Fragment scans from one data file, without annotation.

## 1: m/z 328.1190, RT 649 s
132.0189: 29; 134.0363: 62; 135.0447: 44; 160.9985: 469; 161.0245: 468; 252.0784: 106; 295.0851: 129; 296.0882: 33; 310.1082: 1000; 311.1123: 234
312.1221: 171; 313.1254: 40; 328.1191: 159
